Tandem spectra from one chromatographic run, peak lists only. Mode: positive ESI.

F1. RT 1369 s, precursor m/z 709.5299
(459.308,100)
(339.356,44)
(665.499,39)
(383.397,36)
(621.598,32)
(177.222,32)
(265.199,31)
(309.336,30)
(221.272,24)
(353.250,22)
(460.440,19)
(622.596,14)
(415.336,14)
(441.357,14)
(397.376,11)
(666.651,11)
(577.515,11)
(489.535,8)
(533.633,8)
(603.522,8)
(371.401,8)
(340.403,8)
(267.326,7)
(559.567,6)
(691.509,6)
(445.444,6)
(382.742,6)
(277.337,6)
(384.376,6)
(239.229,6)
(175.099,5)
(515.554,5)
(219.217,5)
(426.736,5)
(381.328,5)
(327.283,4)

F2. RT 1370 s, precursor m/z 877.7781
(723.671,100)
(803.770,100)
(373.393,66)
(527.452,32)
(579.607,31)
(357.439,27)
(859.588,23)
(597.485,21)
(211.172,19)
(339.387,16)
(509.467,14)
(505.586,13)
(443.166,10)
(435.324,10)
(453.423,8)
(355.332,7)
(425.330,4)
(706.105,4)
(197.222,4)
(705.422,3)
(409.394,3)

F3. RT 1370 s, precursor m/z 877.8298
(723.564,100)
(803.692,86)
(373.331,72)
(724.709,45)
(527.511,41)
(357.357,39)
(211.109,36)
(804.719,36)
(427.447,33)
(579.517,25)
(597.558,25)
(859.736,23)
(860.731,17)
(509.419,14)
(407.714,14)
(528.432,11)
(443.070,10)
(598.587,10)
(453.378,9)
(374.340,8)
(225.088,7)
(580.685,6)
(197.127,6)
(355.362,6)
(491.533,5)
(409.365,5)
(183.225,5)
(358.281,4)
(410.357,4)
(705.764,3)
(281.245,3)

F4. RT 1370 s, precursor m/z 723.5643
(373.329,100)
(374.373,23)
(443.294,12)
(210.962,10)
(427.818,7)
(355.683,5)
(225.145,5)
(196.973,3)

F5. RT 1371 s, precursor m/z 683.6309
(459.342,100)
(357.283,96)
(313.277,82)
(639.527,49)
(595.628,48)
(177.158,47)
(265.241,40)
(221.222,37)
(309.364,36)
(353.297,33)
(551.597,20)
(640.567,20)
(460.362,20)
(397.308,19)
(358.422,16)
(463.560,16)
(596.512,13)
(441.474,12)
(314.345,12)
(665.075,12)
(371.440,11)
(161.150,9)
(267.265,9)
(507.479,8)
(415.382,7)
(577.323,7)
(552.667,6)
(533.466,6)
(310.384,5)
(354.234,5)
(372.453,5)
(311.357,5)
(327.285,4)
(401.270,4)
(222.148,4)
(175.056,4)

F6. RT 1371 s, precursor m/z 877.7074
(723.681,100)
(803.853,83)
(527.497,55)
(357.442,34)
(211.177,32)
(597.597,25)
(427.507,22)
(509.502,20)
(579.584,20)
(859.619,18)
(339.268,12)
(443.306,12)
(505.379,11)
(407.653,9)
(409.407,7)
(453.354,6)
(803.133,6)
(183.226,6)
(425.363,6)
(355.300,5)
(225.137,5)
(705.900,5)
(197.049,5)
(523.493,4)
(435.513,4)
(249.286,3)
(319.396,3)

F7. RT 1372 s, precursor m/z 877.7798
(723.574,100)
(803.725,92)
(373.422,81)
(527.442,70)
(357.178,47)
(804.821,45)
(724.713,43)
(427.477,39)
(579.451,34)
(597.599,32)
(211.116,29)
(859.780,19)
(528.415,19)
(435.425,14)
(374.366,12)
(860.777,12)
(580.544,12)
(428.506,11)
(407.417,10)
(509.442,10)
(443.283,10)
(598.575,9)
(197.078,9)
(453.236,8)
(358.140,7)
(505.389,7)
(225.233,6)
(561.670,6)
(355.212,5)
(183.189,5)
(212.251,5)
(491.579,5)
(705.436,4)
(281.793,4)
(706.615,3)

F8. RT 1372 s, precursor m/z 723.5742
(373.353,100)
(374.431,13)
(443.445,13)
(357.673,6)
(183.181,5)
(425.666,4)
(705.234,3)

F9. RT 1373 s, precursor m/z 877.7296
(723.692,100)
(803.701,98)
(373.270,72)
(527.512,36)
(357.415,31)
(859.706,30)
(211.210,29)
(597.582,26)
(579.565,25)
(339.292,23)
(505.487,13)
(443.214,9)
(509.527,8)
(722.944,6)
(491.292,6)
(197.238,6)
(705.518,5)
(435.261,4)
(355.208,4)

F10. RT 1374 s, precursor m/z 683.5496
(459.310,100)
(357.239,72)
(313.321,62)
(639.565,46)
(595.515,41)
(177.186,40)
(309.153,39)
(221.248,28)
(265.206,26)
(353.332,25)
(460.380,18)
(640.598,15)
(358.330,14)
(551.423,13)
(397.279,12)
(371.396,12)
(441.469,11)
(419.438,11)
(415.505,10)
(161.201,10)
(596.671,8)
(463.496,8)
(267.222,8)
(507.505,7)
(223.205,6)
(665.532,5)
(175.084,4)
(354.315,4)
(398.299,4)
(401.112,4)
(266.263,4)
(310.127,4)
(327.136,4)
(664.873,4)
(577.212,4)
(178.171,4)

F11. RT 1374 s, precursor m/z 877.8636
(723.542,100)
(803.674,67)
(373.402,63)
(527.559,41)
(724.550,37)
(211.036,30)
(427.383,29)
(357.332,26)
(859.748,25)
(579.478,24)
(804.766,22)
(597.648,18)
(339.418,17)
(374.391,10)
(860.836,8)
(358.372,8)
(528.481,8)
(355.349,7)
(705.558,6)
(428.435,6)
(580.469,6)
(509.337,6)
(453.230,5)
(409.431,4)
(598.632,4)
(340.323,4)
(197.173,4)
(706.731,4)
(280.913,3)
(435.349,3)

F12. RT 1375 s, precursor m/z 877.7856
(723.616,100)
(803.762,85)
(373.373,43)
(427.420,30)
(859.819,30)
(527.541,30)
(357.295,28)
(579.508,23)
(211.177,22)
(597.641,20)
(505.496,9)
(509.436,8)
(407.473,8)
(443.525,7)
(435.468,7)
(705.673,5)
(183.090,4)
(355.130,4)

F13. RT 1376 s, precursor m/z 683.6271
(459.342,100)
(357.324,70)
(313.282,65)
(595.542,49)
(177.132,44)
(309.321,36)
(639.482,36)
(265.228,31)
(221.201,27)
(353.328,25)
(596.670,19)
(640.550,19)
(397.335,16)
(460.391,16)
(419.359,14)
(441.312,14)
(415.369,13)
(463.518,11)
(358.354,11)
(314.340,10)
(551.531,10)
(161.206,8)
(371.263,8)
(577.180,8)
(401.143,7)
(507.434,7)
(223.202,7)
(664.588,6)
(266.110,6)
(267.281,6)
(665.531,6)
(175.176,5)
(663.554,5)
(310.259,5)
(354.321,5)
(283.352,4)

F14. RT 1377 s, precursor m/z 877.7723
(723.607,100)
(803.770,77)
(373.360,71)
(527.408,53)
(804.774,40)
(724.712,38)
(211.128,32)
(859.887,26)
(597.540,22)
(579.570,21)
(427.434,21)
(339.152,21)
(374.439,12)
(528.521,11)
(355.225,9)
(598.532,9)
(509.496,9)
(340.378,8)
(505.593,8)
(453.448,7)
(860.766,7)
(580.566,7)
(435.425,6)
(428.484,6)
(443.305,6)
(197.141,5)
(356.835,5)
(705.814,5)
(491.503,4)
(213.242,3)
(389.362,3)

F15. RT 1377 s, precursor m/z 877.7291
(723.665,100)
(373.412,60)
(803.783,54)
(527.479,36)
(357.372,28)
(597.594,21)
(211.111,20)
(339.385,16)
(859.629,15)
(579.555,11)
(409.347,9)
(509.430,8)
(803.095,7)
(505.440,6)
(224.966,5)
(705.754,4)
(443.231,4)
(805.018,4)
(193.134,3)

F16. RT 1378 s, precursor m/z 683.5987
(459.359,100)
(357.271,71)
(313.305,70)
(639.638,46)
(177.113,42)
(265.196,41)
(309.236,40)
(595.495,39)
(353.236,30)
(221.215,27)
(460.459,16)
(640.635,14)
(397.365,14)
(161.138,13)
(463.543,13)
(665.280,12)
(507.484,10)
(371.374,10)
(577.400,10)
(596.612,9)
(441.243,9)
(269.270,9)
(358.258,9)
(415.346,8)
(551.556,8)
(219.254,6)
(401.096,6)
(267.277,5)
(283.161,5)
(552.429,4)
(489.199,4)
(223.224,3)
(225.034,3)
(310.259,3)

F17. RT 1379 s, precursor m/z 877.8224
(723.557,100)
(803.719,90)
(373.372,78)
(527.392,58)
(357.237,43)
(804.760,43)
(427.510,39)
(724.638,36)
(211.069,28)
(597.430,27)
(859.677,25)
(579.637,23)
(528.494,18)
(505.569,18)
(860.816,17)
(338.675,14)
(509.432,13)
(705.527,12)
(337.342,10)
(408.652,8)
(358.394,8)
(598.632,8)
(355.145,8)
(197.068,7)
(523.478,6)
(225.165,5)
(281.160,4)
(580.525,4)
(213.141,4)
(453.326,4)
(409.403,4)
(371.413,4)
(435.511,4)
(198.177,3)

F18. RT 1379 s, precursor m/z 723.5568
(373.382,100)
(443.340,32)
(374.317,22)
(281.213,5)
(211.161,4)
(239.033,3)

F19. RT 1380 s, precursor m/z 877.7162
(723.678,100)
(803.693,59)
(373.341,48)
(527.451,37)
(357.434,30)
(211.061,26)
(859.784,24)
(579.495,22)
(339.324,15)
(724.711,15)
(597.584,14)
(804.830,12)
(374.264,6)
(453.540,5)
(491.391,5)
(528.748,5)
(355.183,4)
(509.493,4)
(860.744,4)
(197.190,4)
(443.137,4)
(281.008,3)

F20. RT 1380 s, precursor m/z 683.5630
(459.323,100)
(357.257,92)
(639.496,60)
(595.501,57)
(177.023,46)
(309.249,42)
(265.302,42)
(221.193,37)
(353.327,25)
(460.311,15)
(397.309,15)
(358.368,14)
(596.636,14)
(551.517,14)
(507.478,14)
(269.228,13)
(640.656,13)
(161.207,12)
(371.340,12)
(312.836,12)
(415.418,12)
(441.299,10)
(463.457,10)
(314.373,10)
(223.249,9)
(665.546,7)
(419.378,7)
(577.230,7)
(664.892,7)
(267.192,6)
(175.070,6)
(283.234,5)
(310.288,5)
(401.428,5)
(266.217,5)
(489.081,5)

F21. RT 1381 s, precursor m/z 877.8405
(723.628,100)
(373.409,75)
(803.748,71)
(527.445,52)
(427.515,41)
(357.376,40)
(804.795,35)
(724.623,33)
(211.107,30)
(597.559,26)
(859.736,23)
(579.577,20)
(339.380,20)
(374.385,14)
(505.603,12)
(407.689,10)
(528.509,9)
(443.361,9)
(509.435,8)
(861.051,8)
(580.536,7)
(355.109,7)
(506.602,6)
(705.532,6)
(453.423,6)
(340.397,6)
(435.501,6)
(358.432,5)
(197.063,5)
(598.645,4)
(491.733,4)
(338.719,4)
(281.172,4)

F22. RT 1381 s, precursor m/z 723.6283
(373.342,100)
(443.351,22)
(374.403,19)
(197.167,4)

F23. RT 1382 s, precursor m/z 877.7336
(527.386,100)
(723.842,92)
(803.753,91)
(859.759,51)
(723.197,44)
(211.072,39)
(373.225,29)
(405.432,27)
(443.315,23)
(579.844,13)
(357.438,12)
(427.420,11)
(407.365,11)
(389.663,11)
(253.278,10)
(804.713,8)
(598.695,8)
(251.291,7)
(196.995,5)
(339.358,5)
(337.026,3)
(528.615,3)

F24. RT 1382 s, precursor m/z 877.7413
(723.606,100)
(803.663,72)
(373.377,53)
(527.518,45)
(427.420,35)
(357.352,26)
(210.965,23)
(804.846,22)
(597.521,19)
(337.358,15)
(859.661,14)
(724.529,14)
(435.442,9)
(428.289,8)
(505.477,8)
(528.526,7)
(579.158,7)
(860.280,5)
(225.183,5)
(509.391,5)
(183.166,5)
(579.770,5)
(705.758,4)
(338.849,3)
(253.179,3)

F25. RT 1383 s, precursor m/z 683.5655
(459.330,100)
(313.281,73)
(357.267,67)
(595.551,45)
(177.138,41)
(639.497,37)
(265.269,37)
(309.250,35)
(221.173,31)
(353.296,25)
(551.515,17)
(596.674,16)
(460.282,13)
(640.622,13)
(397.308,13)
(358.355,13)
(441.254,12)
(463.517,12)
(371.379,11)
(269.336,10)
(267.216,10)
(415.418,10)
(507.550,9)
(314.280,8)
(419.477,8)
(445.340,7)
(665.489,7)
(401.234,6)
(577.121,6)
(533.239,6)
(223.126,5)
(663.432,5)
(311.277,4)
(266.242,4)
(222.236,3)
(552.584,3)

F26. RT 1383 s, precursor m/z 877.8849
(723.590,100)
(803.801,84)
(373.305,72)
(527.481,63)
(724.602,41)
(804.802,33)
(357.282,32)
(211.083,27)
(597.561,24)
(427.424,24)
(859.734,17)
(443.440,16)
(579.511,16)
(337.389,12)
(528.506,11)
(509.407,11)
(374.444,11)
(860.844,11)
(598.402,9)
(428.485,8)
(358.215,7)
(453.349,7)
(355.274,7)
(580.584,6)
(338.654,6)
(197.211,5)
(183.004,4)
(281.216,4)
(435.327,4)
(224.909,4)
(454.479,3)
(705.827,3)

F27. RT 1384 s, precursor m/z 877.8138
(723.600,100)
(803.723,64)
(373.346,51)
(527.538,38)
(357.364,31)
(427.515,24)
(597.555,19)
(859.709,17)
(211.104,15)
(579.463,13)
(339.345,10)
(443.430,6)
(337.366,6)
(505.542,6)
(509.457,5)
(453.307,4)
(528.581,4)
(425.181,4)
(355.250,3)
(491.403,3)
(183.231,3)

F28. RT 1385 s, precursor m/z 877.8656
(723.634,100)
(803.709,89)
(527.454,71)
(373.313,68)
(724.687,47)
(357.287,34)
(427.464,31)
(210.994,30)
(804.816,30)
(597.644,25)
(339.358,25)
(859.678,20)
(579.470,19)
(337.361,19)
(443.345,14)
(528.522,14)
(860.880,12)
(374.393,12)
(428.431,11)
(509.406,10)
(197.193,9)
(705.464,9)
(355.408,8)
(435.413,8)
(505.448,8)
(358.375,8)
(225.157,7)
(453.459,6)
(253.291,6)
(408.657,5)
(598.709,4)
(706.704,4)
(506.719,4)
(491.538,4)
(580.399,4)
(267.248,4)

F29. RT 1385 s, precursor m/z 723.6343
(443.278,100)
(357.377,76)
(182.946,49)
(374.453,40)
(211.141,37)
(705.762,35)
(169.051,23)
(427.500,21)
(426.693,18)
(351.221,17)
(155.161,16)
(298.971,15)
(281.084,14)
(212.126,13)
(409.468,11)
(252.779,11)
(223.203,6)

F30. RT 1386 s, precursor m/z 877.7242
(723.498,100)
(803.810,69)
(527.506,55)
(373.388,49)
(597.537,25)
(579.512,22)
(859.760,20)
(357.312,20)
(211.111,13)
(435.468,11)
(407.482,10)
(355.253,9)
(528.351,8)
(443.397,8)
(453.414,7)
(509.464,6)
(253.100,5)
(319.385,4)
(804.748,4)
(223.182,4)
(442.752,4)
(705.793,3)
(409.413,3)

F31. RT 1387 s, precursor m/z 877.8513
(723.572,100)
(803.832,76)
(373.318,56)
(527.497,53)
(724.699,35)
(427.469,33)
(357.283,29)
(804.805,28)
(211.081,23)
(859.944,22)
(579.541,21)
(509.555,17)
(528.461,17)
(597.444,14)
(374.344,11)
(860.926,10)
(443.349,9)
(197.125,8)
(598.522,7)
(453.456,7)
(505.514,7)
(435.491,7)
(580.623,7)
(338.768,6)
(358.383,5)
(253.240,5)
(355.112,4)
(523.467,4)
(356.384,3)
(340.386,3)
(408.862,3)

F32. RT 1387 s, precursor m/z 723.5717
(373.274,100)
(443.450,15)
(374.222,11)
(225.152,8)
(427.438,4)

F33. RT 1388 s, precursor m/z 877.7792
(527.500,100)
(528.498,23)
(373.346,18)
(803.606,17)
(723.622,15)
(357.360,13)
(339.305,11)
(211.077,10)
(387.414,10)
(802.954,8)
(453.375,7)
(859.515,7)
(509.367,6)
(597.688,6)
(598.723,5)
(505.512,5)
(435.376,5)
(428.503,4)
(804.941,4)
(861.039,3)
(525.391,3)

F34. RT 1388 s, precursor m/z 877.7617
(723.657,100)
(373.205,67)
(803.625,62)
(527.517,50)
(357.363,42)
(859.595,25)
(597.558,24)
(427.409,22)
(211.089,21)
(579.558,17)
(509.483,14)
(407.477,12)
(724.681,12)
(528.551,10)
(804.747,9)
(339.280,9)
(860.586,8)
(435.460,8)
(224.920,6)
(505.547,5)
(453.451,4)
(510.543,4)

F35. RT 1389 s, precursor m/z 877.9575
(723.619,100)
(527.480,99)
(373.255,71)
(803.754,69)
(357.220,47)
(804.905,46)
(724.694,43)
(427.431,37)
(597.571,29)
(211.135,26)
(528.570,22)
(859.850,21)
(509.433,17)
(339.378,17)
(579.534,15)
(358.388,13)
(443.346,12)
(860.954,12)
(505.466,11)
(197.190,10)
(435.390,9)
(580.535,8)
(408.482,7)
(705.895,6)
(355.228,6)
(453.462,6)
(183.094,6)
(598.513,5)
(510.575,5)
(389.697,4)
(428.498,4)
(281.186,4)
(229.167,4)
(406.695,4)
(859.165,4)
(529.589,4)

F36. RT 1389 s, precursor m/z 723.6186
(373.430,100)
(443.423,20)
(374.406,11)
(357.310,7)
(169.128,5)
(444.225,4)
(225.264,4)
(183.165,3)

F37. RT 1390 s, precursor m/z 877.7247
(723.692,100)
(803.843,87)
(527.528,86)
(373.281,81)
(427.492,38)
(357.198,36)
(859.778,28)
(211.153,27)
(528.583,23)
(339.392,22)
(597.581,20)
(579.548,20)
(337.378,16)
(505.573,15)
(509.499,13)
(453.243,11)
(443.344,8)
(355.338,7)
(705.647,7)
(405.492,6)
(724.658,5)
(803.141,5)
(183.027,5)
(407.462,4)
(389.441,4)
(374.356,4)
(704.731,4)
(523.323,3)
(435.338,3)

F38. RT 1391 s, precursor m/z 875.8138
(527.396,100)
(528.322,27)
(373.405,13)
(597.293,7)
(453.429,7)
(406.734,6)
(801.766,6)
(387.453,5)
(435.246,5)
(211.161,5)
(802.781,4)
(337.320,4)
(598.684,4)
(857.755,3)

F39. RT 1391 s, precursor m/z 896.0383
(877.871,100)
(743.779,76)
(878.945,26)
(877.247,24)
(879.837,19)
(619.597,18)
(741.791,13)
(525.628,11)
(820.670,10)
(861.695,7)
(549.431,5)
(457.535,5)
(857.245,5)
(589.952,4)
(587.747,4)
(367.657,4)
(740.053,3)

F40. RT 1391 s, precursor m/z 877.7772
(723.612,100)
(527.431,97)
(373.428,67)
(803.755,51)
(804.875,35)
(597.558,27)
(211.071,27)
(528.508,23)
(357.375,23)
(859.914,23)
(724.571,22)
(579.421,20)
(339.422,17)
(374.404,13)
(337.276,12)
(860.883,11)
(509.447,10)
(705.631,9)
(505.569,9)
(453.335,8)
(197.088,7)
(598.560,7)
(443.435,7)
(435.383,7)
(491.543,5)
(580.489,5)
(510.233,5)
(182.893,4)
(529.426,4)
(577.521,3)
(179.224,3)
(358.363,3)
(561.417,3)
(253.286,3)
(280.828,3)

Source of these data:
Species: Natrarchaeobius haloalkaliphilus
Mass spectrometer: LTQ XL
Sample: setting: hypersaline lake isolate; material: archaeal biomass lipid extract
Project: Lipidome of archaea From Hypersaline Lakes2
